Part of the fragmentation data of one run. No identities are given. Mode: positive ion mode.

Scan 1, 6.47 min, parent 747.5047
#mz,abundance
297.2289,4
311.2475,16
312.2473,6
325.2620,5
326.2689,2
359.1082,2
403.1063,3
467.2507,5
471.1295,2
493.2714,8
494.2701,2
495.2892,15
496.2885,3
521.3069,3
664.0330,2
744.7409,2
747.5052,100

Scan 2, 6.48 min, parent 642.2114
#mz,abundance
223.0470,25
225.0259,18
237.0634,88
238.0633,18
239.0771,13
266.9845,9
281.0376,9
284.9965,38
286.0001,10
299.0497,61
300.0505,15
341.0082,10
355.0605,100
356.0617,39
357.0598,22
359.0191,31
360.0209,12
371.0932,21

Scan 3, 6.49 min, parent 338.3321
#mz,abundance
69.0348,10
83.0556,14
97.0340,10
97.0730,23
107.0573,11
109.0722,9
121.0735,9
135.0902,20
149.1076,8
163.1261,14
167.9712,100
168.9750,9
177.1416,7
191.1584,8
256.2488,49
296.3163,11
303.2939,8
321.3033,11

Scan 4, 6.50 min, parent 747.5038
#mz,abundance
105.0402,3
117.0274,2
122.0701,2
135.0935,2
311.2472,25
312.2509,6
326.2676,4
353.2585,2
441.2911,2
467.2592,4
468.2638,2
493.2754,7
495.2872,9
496.2917,4
521.3141,3
664.0365,2
744.7304,2
747.5035,100

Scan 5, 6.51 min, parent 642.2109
#mz,abundance
73.0134,11
223.0466,22
225.0260,16
237.0634,85
238.0649,20
266.9846,11
281.0390,12
284.9962,45
285.9979,12
299.0491,50
300.0515,12
341.0088,9
355.0610,100
356.0616,36
357.0584,21
359.0190,29
360.0216,9
371.0929,13

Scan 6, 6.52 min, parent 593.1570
#mz,abundance
73.0134,21
149.0215,21
167.0331,21
221.0669,16
239.0798,45
240.0787,12
266.9847,19
281.0401,18
284.9975,79
285.9965,11
286.9967,12
299.0493,55
301.0448,13
344.9699,12
355.0604,100
356.0629,33
357.0606,15
418.9926,22

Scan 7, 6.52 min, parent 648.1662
#mz,abundance
223.0490,6
237.0641,21
238.0629,10
239.0606,18
284.9973,11
285.9998,7
286.9924,11
299.0520,8
300.0537,8
301.0472,10
302.0483,6
355.0571,9
356.0602,18
357.0580,26
358.0596,21
361.0158,7
373.0912,6
648.1668,100

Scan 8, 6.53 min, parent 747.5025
#mz,abundance
109.0738,2
137.1047,3
311.2485,19
312.2514,4
325.2623,9
326.2666,6
467.2560,4
493.2728,11
494.2976,3
495.2921,13
521.2967,2
565.4813,2
664.0339,2
744.7350,3
745.5368,2
745.7375,4
747.5032,100

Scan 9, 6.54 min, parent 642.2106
#mz,abundance
223.0474,24
225.0275,15
237.0634,86
238.0638,19
239.0763,10
266.9843,10
281.0379,13
284.9969,39
299.0497,47
300.0493,11
301.0468,11
355.0609,100
356.0629,37
357.0588,21
359.0204,25
360.0206,10
371.0930,17
429.0839,12

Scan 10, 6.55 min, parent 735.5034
#mz,abundance
107.0550,1
283.2128,1
311.2469,3
312.2490,2
326.2607,1
457.1220,1
467.2548,4
468.2603,1
481.2730,5
482.2802,3
495.2892,6
496.2970,2
509.3065,9
510.3107,3
732.5486,1
732.6588,1
732.7352,1
735.5034,100

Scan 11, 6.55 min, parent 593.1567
#mz,abundance
149.0201,28
167.0318,16
210.1306,25
221.0661,18
239.0773,44
240.0792,13
266.9850,27
281.0392,16
284.9970,73
299.0477,51
300.0529,17
301.0475,17
303.0078,18
311.2469,11
355.0590,100
356.0609,50
357.0615,27
418.9879,14

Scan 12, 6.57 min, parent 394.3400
#mz,abundance
134.0713,15
135.0745,2
251.1525,1
282.2098,1
322.2433,6
323.2503,4
324.2525,1
394.3399,100

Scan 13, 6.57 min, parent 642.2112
#mz,abundance
223.0475,18
225.0277,23
237.0632,100
238.0638,18
239.0631,8
281.0409,19
284.9971,39
286.0004,8
299.0492,46
300.0507,15
341.0126,7
355.0608,99
356.0617,36
357.0578,14
359.0182,31
360.0215,10
371.0917,18
429.0797,12

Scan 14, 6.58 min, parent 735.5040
#mz,abundance
109.0758,1
127.0135,1
243.0698,1
297.2281,1
311.2490,3
312.2504,1
325.2610,1
459.2881,1
467.2573,5
468.2603,1
481.2708,4
482.2791,2
495.2898,6
496.2866,2
497.2820,1
509.3056,10
510.3101,2
735.5041,100

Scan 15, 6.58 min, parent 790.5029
#mz,abundance
284.8015,11
285.8016,5
311.2479,9
343.1206,8
351.1426,12
452.1738,16
462.1617,100
463.1670,31
464.1640,5
494.1837,9
510.1909,7
511.1907,16
512.2006,48
513.1995,16
561.4562,5
735.5049,22
736.5004,5
788.7902,5

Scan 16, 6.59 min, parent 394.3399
#mz,abundance
134.0712,15
135.0748,2
322.2423,6
323.2484,4
324.2530,1
355.2426,1
394.3400,100

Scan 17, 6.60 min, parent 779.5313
#mz,abundance
237.2059,1
311.2467,4
312.2513,2
495.2897,60
496.2934,17
497.2949,3
779.5313,100

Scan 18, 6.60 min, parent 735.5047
#mz,abundance
243.0664,1
283.2146,1
311.2462,2
312.2504,1
313.2545,1
325.2636,1
326.2688,1
467.2551,6
468.2568,2
469.2666,1
481.2734,3
487.3289,1
495.2856,2
496.2909,1
509.3066,12
510.3086,2
511.3137,1
735.5041,100

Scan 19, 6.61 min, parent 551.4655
#mz,abundance
81.0401,9
95.0547,15
97.0705,9
109.0740,23
111.0530,11
121.0748,17
135.0912,19
149.1086,10
251.2208,10
283.2132,82
284.2170,19
297.2281,15
311.2455,14
325.2627,100
326.2658,21
327.2806,20
533.4514,39
534.4578,21

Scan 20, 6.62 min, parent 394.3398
#mz,abundance
134.0712,15
135.0749,1
322.2428,5
323.2492,4
324.2532,1
394.3396,100

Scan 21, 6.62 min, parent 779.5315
#mz,abundance
237.2063,1
311.2473,4
312.2508,2
495.2894,65
496.2913,19
497.2956,4
779.5312,100

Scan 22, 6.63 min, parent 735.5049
#mz,abundance
243.0687,1
283.2154,1
311.2486,1
312.2466,1
313.2599,1
325.2639,2
467.2565,7
468.2608,2
481.2742,1
487.3225,1
495.2932,1
509.3058,14
510.3103,5
511.3129,1
573.4489,1
735.5041,100

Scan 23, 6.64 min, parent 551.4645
#mz,abundance
95.0556,13
97.0699,9
109.0732,16
121.0739,19
123.0894,12
135.0921,15
149.1085,9
163.1268,9
191.1594,10
283.2144,81
284.2190,20
297.2298,10
311.2441,9
325.2627,100
326.2688,22
327.2778,24
533.4546,39
534.4601,18

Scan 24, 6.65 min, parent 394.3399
#mz,abundance
134.0714,15
135.0747,2
322.2424,5
323.2494,4
324.2531,1
394.3398,100

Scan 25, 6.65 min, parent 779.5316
#mz,abundance
311.2467,4
312.2511,2
495.2896,61
496.2928,17
497.2962,3
779.5316,100

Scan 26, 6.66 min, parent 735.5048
#mz,abundance
127.0136,1
243.0675,1
283.2128,1
284.2184,1
311.2484,1
325.2628,2
326.2669,1
467.2577,8
468.2610,2
481.2728,1
487.3276,1
495.2925,1
509.3048,14
510.3088,4
511.3121,1
735.5043,100

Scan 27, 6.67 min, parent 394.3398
#mz,abundance
134.0713,16
135.0746,2
322.2425,5
323.2496,4
324.2539,1
394.3398,100

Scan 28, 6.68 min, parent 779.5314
#mz,abundance
311.2467,4
312.2511,2
355.0600,1
495.2895,63
496.2929,17
497.2961,3
779.5314,100

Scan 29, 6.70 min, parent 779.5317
#mz,abundance
243.0687,2
299.0496,2
311.2465,5
312.2507,2
355.0617,4
473.3087,2
495.2896,75
496.2930,20
497.2952,4
779.5316,100

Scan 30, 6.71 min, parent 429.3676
#mz,abundance
135.0563,4
137.0721,4
149.0723,16
159.0953,4
163.0896,16
165.0694,100
166.0732,10
173.1131,4
175.0892,3
177.0703,16
187.0923,4
191.0874,16
201.1103,3
205.1041,18
219.1212,8
233.1373,6
303.2197,3
429.3666,14

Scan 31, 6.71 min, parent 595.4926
#mz,abundance
81.0382,4
83.0542,4
95.0545,9
97.0709,3
109.0720,9
111.0883,5
121.0741,5
123.0897,4
135.0913,8
137.1089,4
149.1081,5
163.1260,5
210.1313,8
219.1933,8
237.2054,13
311.2463,100
312.2505,19
595.4952,7

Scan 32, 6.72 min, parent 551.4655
#mz,abundance
95.0557,10
97.0721,10
107.0579,6
109.0740,13
121.0746,13
123.0909,7
135.0930,20
149.1083,6
191.1606,9
233.2110,7
251.2209,8
283.2138,78
284.2159,14
325.2625,100
326.2670,29
327.2784,23
533.4537,35
534.4586,12

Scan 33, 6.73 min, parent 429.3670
#mz,abundance
135.0547,4
137.0719,5
149.0730,15
163.0893,18
165.0689,100
166.0727,14
173.1104,3
175.0914,4
177.0702,17
178.0741,3
189.1085,4
191.0867,16
201.1100,3
204.0974,3
205.1030,15
219.1217,9
233.1367,6
429.3670,16

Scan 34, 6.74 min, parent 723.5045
#mz,abundance
91.0087,1
121.0766,1
211.1863,1
237.2075,1
285.2277,1
311.2475,9
312.2510,2
313.2595,1
467.2578,1
469.2743,8
470.2780,2
473.3085,1
495.2906,16
496.2926,4
497.3015,2
547.4623,1
723.5045,100

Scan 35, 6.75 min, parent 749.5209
#mz,abundance
96.9985,1
185.0226,1
237.2040,1
243.0703,1
311.2479,3
312.2508,1
473.3094,1
495.2892,25
496.2943,8
497.2957,1
747.5034,1
749.5198,100

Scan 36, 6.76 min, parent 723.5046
#mz,abundance
95.0553,1
135.0908,1
149.1100,1
219.1949,1
237.2052,1
243.0645,1
285.2297,1
311.2466,15
312.2498,2
467.2530,1
469.2733,8
470.2780,2
495.2892,14
496.2941,4
497.2989,2
547.4680,3
548.4719,1
723.5042,100

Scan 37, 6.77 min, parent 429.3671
#mz,abundance
95.0559,3
109.0726,4
135.0559,5
137.0716,5
149.0723,13
159.0966,3
163.0892,24
165.0688,100
166.0727,11
175.0908,8
177.0700,19
177.1068,4
191.0873,22
201.1075,5
205.1024,15
219.1195,10
233.1384,6
429.3645,16

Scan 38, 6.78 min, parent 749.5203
#mz,abundance
203.0342,1
237.2051,1
243.0672,1
311.2470,3
312.2506,1
473.3076,1
495.2893,25
496.2938,7
497.2955,1
749.5204,100

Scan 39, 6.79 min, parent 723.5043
#mz,abundance
97.0726,1
121.0748,1
127.0135,1
135.0926,1
211.1890,1
237.2050,2
285.2304,1
311.2472,21
312.2505,3
469.2738,8
470.2747,2
473.3102,1
495.2905,18
496.2941,4
497.3008,2
547.4705,5
548.4777,1
723.5039,100

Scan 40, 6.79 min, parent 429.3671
#mz,abundance
121.0736,3
135.0550,3
137.0707,5
149.0714,10
159.0949,3
163.0896,14
165.0690,100
166.0720,11
173.1124,3
175.0892,5
177.0702,19
187.0897,5
191.0867,16
203.0887,3
205.1042,14
219.1202,11
289.2062,5
429.3656,11

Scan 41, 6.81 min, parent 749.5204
#mz,abundance
127.0136,1
185.0216,1
237.2061,1
243.0680,1
311.2472,3
312.2504,1
473.3083,1
495.2897,26
496.2928,7
497.2955,1
749.5203,100

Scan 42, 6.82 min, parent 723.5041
#mz,abundance
121.0744,2
135.0939,3
149.1082,2
219.1940,4
237.2064,6
285.2300,2
311.2465,89
312.2503,12
469.2712,6
470.2790,2
495.2888,14
496.2935,4
497.3018,2
547.4714,23
548.4754,5
723.5040,100

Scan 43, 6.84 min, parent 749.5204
#mz,abundance
127.0135,1
237.2056,1
243.0687,1
311.2472,3
312.2505,1
473.3066,1
495.2895,26
496.2924,8
497.2964,2
749.5201,100

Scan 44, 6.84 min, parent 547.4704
#mz,abundance
81.0366,18
83.0538,10
95.0562,27
97.0715,15
107.0573,13
109.0725,19
111.0890,6
121.0749,29
123.0902,17
135.0927,26
137.1079,9
149.1086,13
151.1237,9
163.1259,7
219.1943,8
237.2048,31
238.2094,6
547.4714,100

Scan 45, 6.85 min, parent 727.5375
#mz,abundance
95.0557,2
135.0917,3
137.1076,2
219.1941,3
237.2053,6
311.2469,100
312.2497,19
313.2544,3
496.2940,3
547.4700,25
548.4741,10
549.4788,3
724.5069,29
725.5106,9

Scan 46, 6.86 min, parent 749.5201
#mz,abundance
237.2047,1
243.0685,1
311.2469,3
312.2509,1
473.3064,1
495.2895,24
496.2940,7
497.2968,1
749.5203,100

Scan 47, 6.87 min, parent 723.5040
#mz,abundance
83.0529,3
95.0563,2
121.0734,3
149.1093,2
219.1945,3
237.2053,4
285.2296,3
311.2471,91
312.2503,12
469.2726,7
495.2889,14
496.2947,3
497.3026,3
547.4693,25
548.4709,7
723.5041,100

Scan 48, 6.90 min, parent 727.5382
#mz,abundance
121.0736,3
135.0917,2
149.1085,2
219.1931,3
237.2056,7
311.2470,100
312.2503,23
547.4711,25
548.4727,11
724.5080,5

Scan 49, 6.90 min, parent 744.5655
#mz,abundance
185.0214,2
219.1929,3
237.2047,7
311.2469,100
312.2509,20
313.2525,3
473.3054,4
495.2893,88
496.2939,7
547.4704,24
548.4733,11
549.4758,3

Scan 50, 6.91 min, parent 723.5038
#mz,abundance
109.0729,2
135.0912,4
219.1920,3
237.2058,6
311.2466,100
312.2496,11
547.4708,23
548.4740,5
723.5063,11

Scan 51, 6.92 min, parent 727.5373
#mz,abundance
95.0551,2
121.0741,2
135.0911,2
149.1099,2
219.1941,3
237.2047,5
311.2470,100
312.2510,19
313.2534,3
345.2336,2
547.4689,24
548.4707,9
724.5049,3

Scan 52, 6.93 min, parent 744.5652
#mz,abundance
121.0742,2
127.0128,2
135.0906,2
137.1071,2
203.0340,2
219.1922,3
237.2060,7
243.0675,2
311.2471,100
312.2508,20
313.2551,2
473.3065,6
495.2888,84
496.2940,8
547.4699,27
548.4736,11

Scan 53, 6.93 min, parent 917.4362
#mz,abundance
495.2856,5
496.2906,2
591.2604,6
592.2659,3
749.5192,100
750.5235,48
751.5243,10
752.5308,2

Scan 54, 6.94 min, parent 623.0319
#mz,abundance
269.9229,4
289.9313,7
331.9445,11
351.9512,7
353.9453,4
373.9564,4
393.9633,21
395.9601,4
413.9702,13
415.9660,14
455.9825,19
457.9789,5
475.9897,22
477.9855,35
540.0037,88
541.0062,10
558.0154,29
623.0317,100

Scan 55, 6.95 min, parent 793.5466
#mz,abundance
91.0079,1
145.0241,1
190.8829,2
243.0721,1
311.2484,1
325.2634,3
326.2674,2
495.2902,9
496.2935,3
497.2962,1
509.3054,46
510.3089,12
511.3132,3
793.5469,100

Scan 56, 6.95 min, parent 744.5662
#mz,abundance
95.0561,4
135.0927,6
237.2056,8
285.2285,10
297.2308,3
311.2469,100
312.2509,20
325.2607,3
337.2626,8
469.2738,7
473.3020,5
495.2898,85
496.2914,8
509.3057,4
521.3046,3
547.4717,28
548.4701,13
549.4744,3

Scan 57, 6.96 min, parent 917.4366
#mz,abundance
495.2925,8
531.2404,2
591.2585,10
592.2589,4
642.2664,2
643.2756,2
659.2951,2
677.3013,6
749.5212,100
750.5238,44
751.5226,14

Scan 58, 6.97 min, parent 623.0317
#mz,abundance
269.9242,5
289.9313,7
290.9149,4
291.9272,4
331.9439,11
351.9506,8
353.9461,4
393.9641,22
413.9707,13
415.9664,13
455.9834,19
457.9798,6
475.9900,21
477.9857,35
540.0047,89
541.0075,10
558.0145,29
623.0322,100

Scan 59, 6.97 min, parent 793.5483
#mz,abundance
325.2634,3
326.2657,2
487.3200,1
495.2856,3
509.3058,54
510.3085,16
511.3119,3
793.5472,100

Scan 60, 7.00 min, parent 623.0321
#mz,abundance
269.9238,5
289.9312,8
291.9272,4
331.9436,12
351.9504,7
353.9468,5
393.9639,21
395.9589,4
413.9706,15
415.9656,15
455.9824,18
457.9783,7
475.9896,21
477.9855,37
540.0039,91
541.0080,10
558.0154,31
623.0317,100

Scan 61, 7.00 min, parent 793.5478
#mz,abundance
325.2640,3
326.2664,1
495.2904,4
496.2939,1
509.3058,56
510.3090,13
511.3104,3
793.5480,100

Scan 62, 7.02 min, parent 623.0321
#mz,abundance
289.9308,6
291.9260,4
331.9431,10
351.9509,8
353.9467,4
393.9635,19
395.9583,4
413.9705,14
415.9659,12
455.9828,17
457.9789,6
475.9904,20
477.9854,34
478.9830,4
540.0041,88
541.0070,10
558.0147,28
623.0326,100

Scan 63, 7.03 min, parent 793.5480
#mz,abundance
325.2648,4
326.2667,2
509.3061,55
510.3091,16
511.3106,3
793.5472,100

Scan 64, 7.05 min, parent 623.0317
#mz,abundance
289.9307,6
290.9149,5
331.9441,12
333.9398,4
351.9511,8
353.9456,4
393.9635,21
395.9601,5
413.9697,15
415.9666,13
455.9830,20
457.9775,5
475.9897,23
477.9858,37
540.0037,97
541.0063,9
558.0153,32
623.0315,100

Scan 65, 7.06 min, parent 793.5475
#mz,abundance
325.2622,4
326.2668,2
487.3216,1
509.3055,57
510.3097,17
511.3128,3
793.5470,100

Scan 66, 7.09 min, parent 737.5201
#mz,abundance
97.0699,1
111.0899,1
119.0576,1
251.2209,2
285.2321,1
311.2455,6
325.2643,10
469.2708,9
470.2746,2
483.2850,2
487.3195,1
495.2924,2
509.3069,12
510.3124,5
511.3123,2
561.4904,2
562.4899,1
737.5203,100

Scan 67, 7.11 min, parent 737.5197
#mz,abundance
81.0374,1
111.0867,1
119.0571,2
135.0909,1
285.2291,1
311.2447,9
312.2494,1
325.2619,15
326.2658,2
469.2724,6
470.2743,2
483.2863,1
495.2890,2
509.3078,14
510.3061,4
561.4865,4
562.4904,1
737.5203,100

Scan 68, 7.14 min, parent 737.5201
#mz,abundance
97.0692,1
109.0704,1
149.1098,1
237.2052,1
285.2307,1
311.2467,8
312.2503,1
325.2642,11
326.2672,2
469.2710,7
470.2807,2
487.3237,1
495.2867,1
509.3066,14
510.3094,4
511.3095,1
561.4848,6
737.5199,100

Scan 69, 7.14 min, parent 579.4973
#mz,abundance
83.0531,9
95.0559,13
109.0726,6
121.0746,7
135.0927,9
137.1061,7
149.1089,12
163.1265,7
251.2223,7
311.2466,79
312.2493,16
325.2630,100
326.2674,29
327.2774,29
328.2824,9
561.4849,39
562.4874,17
579.4971,9

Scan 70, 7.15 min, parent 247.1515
#mz,abundance
83.0292,3
107.0322,9
124.0609,100
125.0645,3
148.0635,32
165.0916,11

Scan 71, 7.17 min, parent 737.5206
#mz,abundance
111.0909,1
135.0928,1
149.1089,2
233.2105,2
237.2032,1
251.2242,2
311.2470,19
312.2494,2
325.2628,25
326.2676,4
469.2750,10
470.2732,2
487.3200,2
509.3046,18
510.3172,4
561.4857,10
562.4969,1
737.5198,100

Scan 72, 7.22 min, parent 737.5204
#mz,abundance
97.0708,1
137.1061,1
163.1261,1
251.2196,2
286.2390,1
311.2466,17
312.2504,4
325.2629,27
326.2654,5
359.2463,1
469.2753,9
470.2813,3
487.3219,1
509.3077,19
510.3117,5
561.4841,11
562.4854,3
737.5207,100

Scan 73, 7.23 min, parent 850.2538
#mz,abundance
223.0457,28
225.0268,9
281.0378,7
284.9964,14
299.0504,33
300.0490,7
301.0465,8
355.0604,100
356.0607,35
357.0599,18
359.0201,28
360.0199,9
371.0931,31
372.0943,11
373.0871,9
429.0818,21
430.0836,11
445.1155,11

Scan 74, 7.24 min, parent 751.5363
#mz,abundance
127.0139,1
203.0344,1
311.2461,2
313.2572,1
314.2655,1
495.2887,16
496.2958,4
497.3045,8
498.3099,4
749.5192,2
751.5342,100

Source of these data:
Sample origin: Lyngbya sp.
MS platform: impact HD
This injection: material: cyanobacterial biomass; setting: Panama; extract: dichloromethane-methanol (2:1)
Data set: Moorena bouillonii extracts
